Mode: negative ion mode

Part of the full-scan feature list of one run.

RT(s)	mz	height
524	117.931	2.4e1
524	164.843	6.1e0
525	145.930	1.3e1
525	103.925	1.2e1
525	113.925	3.0e0
525	101.941	9.1e0
525	132.912	6.0e0
525	687.754	2.0e0
526	101.929	6.1e0
526	260.864	2.0e0
526	160.847	1.9e1
526	162.844	1.7e1
526	183.023	1.1e1
526	154.952	2.0e0
527	187.858	1.0e1
527	159.868	9.1e0
527	178.977	1.1e1
527	308.851	2.0e0
527	270.815	2.0e0
528	125.874	2.6e1
528	100.934	2.5e1
528	143.996	4.5e0
528	112.985	4.1e0
528	333.875	2.0e0
529	188.869	6.7e0
529	218.873	5.1e0
529	125.932	1.8e1
529	118.994	6.1e0
529	120.899	3.0e0
529	576.141	3.0e0
530	143.869	6.2e0
530	141.868	1.0e1
531	127.874	3.0e1
531	160.842	1.7e1
531	270.882	4.1e0
531	188.836	3.0e0
531	162.983	1.4e1
531	168.839	7.1e0
531	110.946	3.0e0
532	117.926	2.7e1
532	190.933	7.1e0
532	187.981	9.1e0
532	455.757	5.1e0
532	147.884	4.1e0
533	172.831	9.1e0
533	135.908	7.9e0
533	218.871	6.2e0
533	137.009	3.7e1
533	265.153	3.0e0
534	195.814	1.0e1
534	199.807	7.1e0
534	272.789	6.1e0
534	113.930	4.1e0
534	368.984	3.0e0
535	103.920	1.4e1
535	125.877	2.9e1
535	146.940	1.0e1
535	136.886	9.3e0
536	125.941	6.1e0
536	118.932	1.1e1
536	178.983	9.1e0
536	529.095	5.1e0
536	182.855	4.1e0
537	115.920	3.9e1
537	170.832	1.0e1
537	648.041	5.1e0
537	102.950	3.0e1
538	528.102	1.1e1
538	162.987	9.1e0
539	144.925	1.9e1
539	101.943	9.1e0
539	159.870	7.9e0
540	187.857	7.1e0
541	160.847	1.3e1
541	233.907	3.0e0
541	141.871	1.1e1
541	501.155	8.1e0
542	162.984	1.4e1
542	163.861	1.2e1
543	198.866	4.1e0
544	117.928	2.2e1
544	162.841	1.7e1
544	129.868	4.1e0
544	136.899	8.1e0
544	175.884	4.1e0
545	173.875	1.5e1
545	162.988	1.5e1
545	144.925	1.3e1
545	293.176	2.2e1
545	146.942	1.9e1
545	118.997	1.1e1
545	218.869	6.2e0
545	502.106	6.1e0
546	221.157	3.3e1
546	127.871	2.5e1
546	171.894	5.1e0
546	168.844	1.1e1
547	134.893	2.1e1
547	123.904	7.1e0
547	405.280	1.5e1
547	144.928	1.5e1
547	134.989	1.4e1
548	135.895	6.1e0
548	501.133	5.5e0
549	293.181	2.8e1
549	118.936	1.2e1
549	127.878	2.2e1
549	197.814	1.5e1
550	162.844	1.7e1
550	145.935	1.5e1
550	339.204	1.0e1
550	165.902	6.1e0
550	125.928	1.6e1
552	114.937	1.2e1
552	100.934	2.6e1
553	127.867	1.5e1
553	207.843	1.1e1
554	125.876	3.6e1
554	134.894	1.4e1
554	143.867	6.9e0
554	218.869	9.1e0
554	178.872	5.1e0
555	103.917	1.3e1
556	178.978	1.1e1
556	114.932	8.9e0
556	127.875	2.2e1
556	137.902	5.1e0
557	117.932	3.3e1
557	293.173	1.5e1
557	221.155	1.5e1
557	137.011	3.3e1
557	122.893	7.8e0
558	112.987	9.1e0
558	134.991	1.3e1
559	102.949	2.6e1
559	556.021	6.7e0
559	182.866	6.1e0
560	512.020	7.1e0
560	146.938	1.5e1
560	218.863	7.8e0
560	532.113	5.4e0
561	183.017	1.2e1
561	339.212	8.1e0
562	125.873	3.1e1
562	134.893	2.1e1
562	221.159	1.8e1
562	162.984	1.3e1
562	217.863	9.1e0
562	101.948	6.1e0
562	125.929	2.2e1
564	136.899	1.1e1
564	137.900	5.1e0
564	122.893	4.1e0
564	151.878	7.1e0
565	162.846	2.1e1
565	154.930	3.0e0
565	368.987	3.8e1
565	199.857	7.1e0
565	188.850	6.1e0
566	162.838	1.7e1
567	183.017	1.5e1
567	100.932	2.4e1
567	155.863	8.1e0
567	113.928	6.1e0
567	123.905	3.0e0
567	656.699	2.0e0
568	134.897	2.0e1
568	146.942	1.5e1
568	210.831	3.0e0
569	221.157	1.4e1
569	174.886	8.9e0
569	187.980	8.1e0
569	229.026	7.1e0
570	125.936	1.3e1
570	293.180	1.2e1
570	114.936	1.0e1
570	112.986	7.1e0
571	171.858	6.1e0
571	179.841	7.7e0
571	190.831	2.0e0
572	151.922	5.1e0
572	102.952	2.2e1
572	100.935	2.1e1
572	127.877	1.9e1
572	164.841	7.1e0
572	118.933	7.1e0
572	151.871	4.1e0
572	1153.288	2.0e0
573	118.993	5.1e0
573	469.764	2.0e0
574	352.863	3.0e0
574	460.756	2.0e0
574	126.880	4.1e0
574	127.921	3.0e0
574	196.868	3.0e0
575	368.979	2.7e1
575	207.839	1.0e1
575	311.169	5.1e0
575	171.931	4.1e0
575	126.889	3.0e0
575	265.147	3.0e0
576	146.937	1.2e1
576	112.991	7.1e0
576	502.702	2.0e0
576	168.841	1.0e1
577	125.879	2.7e1
577	195.810	1.2e1
577	187.980	7.1e0
577	435.765	2.0e0
577	100.931	2.6e1
577	134.900	1.5e1
577	134.989	1.1e1
577	199.850	7.7e0
578	152.904	4.1e0
578	146.891	3.0e0
578	886.494	2.0e0
578	125.934	1.7e1
578	145.930	1.6e1
578	101.941	9.1e0
578	182.876	5.1e0
578	128.889	4.1e0
579	160.846	2.3e1
579	336.804	2.0e0
579	206.976	2.1e1
579	141.875	1.3e1
579	103.924	1.1e1
579	199.810	8.6e0
579	123.904	6.1e0
579	200.857	5.1e0
580	161.936	3.0e0
580	156.959	2.0e0
580	102.949	2.3e1
580	205.845	1.1e1
580	650.671	2.0e0
581	134.896	2.2e1
581	197.811	2.2e1
581	132.926	2.0e0
581	915.924	2.0e0
581	405.273	1.6e1
581	170.838	1.4e1
581	339.205	1.3e1
581	143.996	5.1e0
581	138.897	3.0e0
582	144.923	1.2e1
582	195.817	1.7e1
582	164.841	5.1e0
583	117.930	2.4e1
583	146.939	1.8e1
583	187.979	8.1e0
583	123.909	7.8e0
583	182.907	4.1e0
583	151.874	4.1e0
583	207.841	1.2e1
583	155.867	6.1e0
583	143.872	5.1e0
583	716.695	2.0e0
584	172.839	1.3e1
584	144.932	1.1e1
584	129.925	3.0e0
584	135.904	1.0e1
584	319.798	2.0e0
585	127.873	2.8e1
585	172.832	1.2e1
585	324.758	2.0e0
585	496.765	2.0e0
586	187.848	1.0e1
586	158.925	3.4e0
587	159.871	1.9e1
587	141.870	9.1e0
587	153.871	8.4e0
587	179.840	5.1e0
587	162.841	1.6e1
588	137.011	3.7e1
588	174.877	1.2e1
589	173.874	1.5e1
589	125.928	1.9e1
589	134.990	1.0e1
589	174.832	6.8e0
589	128.932	4.6e0
590	120.899	3.0e0
590	244.817	2.0e0
591	368.986	2.7e1
591	127.871	2.3e1
591	114.940	1.5e1
592	141.873	9.1e0
592	178.982	9.1e0
592	457.810	4.1e0
593	117.928	2.6e1
593	173.879	1.3e1
593	234.815	4.1e0
593	164.831	6.1e0
594	127.874	2.6e1
594	157.864	8.1e0
594	126.933	5.1e0
594	206.838	4.1e0
594	186.856	4.1e0
594	307.856	2.0e0
594	170.837	1.6e1
594	153.877	9.1e0
595	102.951	2.6e1
595	188.848	6.1e0
595	249.159	5.1e0
595	125.875	3.4e1
595	118.929	1.0e1
595	154.899	3.0e0
595	306.744	2.0e0
596	134.897	2.4e1
596	100.934	2.4e1
596	183.015	8.1e0
596	205.842	8.1e0
596	197.813	2.0e1
596	199.801	1.0e1
596	151.877	9.9e0
596	168.841	8.1e0
596	265.158	5.9e0
597	159.871	9.8e0
597	135.903	6.1e0
597	104.932	4.3e0
598	162.988	1.6e1
598	293.200	3.0e0
598	172.838	1.4e1
598	485.304	3.0e0
599	206.981	1.8e1
599	144.926	1.0e1
599	151.882	8.8e0
600	141.870	1.2e1
600	118.019	3.0e0
601	127.876	2.7e1
601	174.831	9.1e0
601	206.972	1.6e1
601	178.984	7.1e0
601	164.899	3.0e0
602	141.874	1.5e1
602	114.935	1.5e1
602	112.984	8.1e0
602	176.833	6.7e0
602	469.796	5.1e0
603	122.896	7.1e0
603	217.868	7.1e0
603	151.875	6.1e0
604	143.872	1.0e1
604	153.874	7.1e0
605	162.985	1.6e1
605	143.986	4.1e0
605	135.900	8.1e0
605	128.876	5.1e0
606	145.936	1.0e1
607	197.808	2.0e1
607	159.871	1.3e1
607	168.837	1.3e1
607	134.986	1.0e1
607	101.941	9.5e0
607	112.990	6.1e0
607	181.851	4.1e0
607	105.941	2.0e0
607	232.835	2.0e0
607	162.841	2.1e1
607	171.843	3.0e0
608	144.926	9.1e0
608	136.888	9.1e0
608	143.866	8.1e0
608	103.951	4.1e0
608	245.821	3.0e0
609	207.841	7.9e0
609	199.803	7.6e0
609	124.894	4.1e0
609	127.876	1.8e1
609	205.836	8.3e0
609	190.843	4.1e0
610	127.871	2.5e1
610	339.205	1.8e1
610	179.844	9.1e0
610	157.857	5.4e0
611	172.835	1.4e1
611	181.851	4.1e0
611	178.981	1.2e1
611	104.930	5.1e0
612	183.017	1.5e1
612	249.152	2.0e1
612	134.991	7.1e0
612	319.811	3.0e0
613	159.883	7.1e0
613	118.013	3.0e0
613	146.942	1.7e1
613	150.911	4.6e0
614	405.276	2.0e1
614	517.146	3.0e0
615	187.853	9.9e0
615	174.867	9.4e0
615	155.863	4.1e0
616	101.933	6.1e0
616	162.842	2.3e1
616	249.157	1.9e1
617	165.894	3.7e0
617	134.892	2.1e1
617	101.942	8.1e0
618	174.836	1.1e1
619	195.819	2.4e1
619	117.932	2.2e1
619	118.993	7.1e0
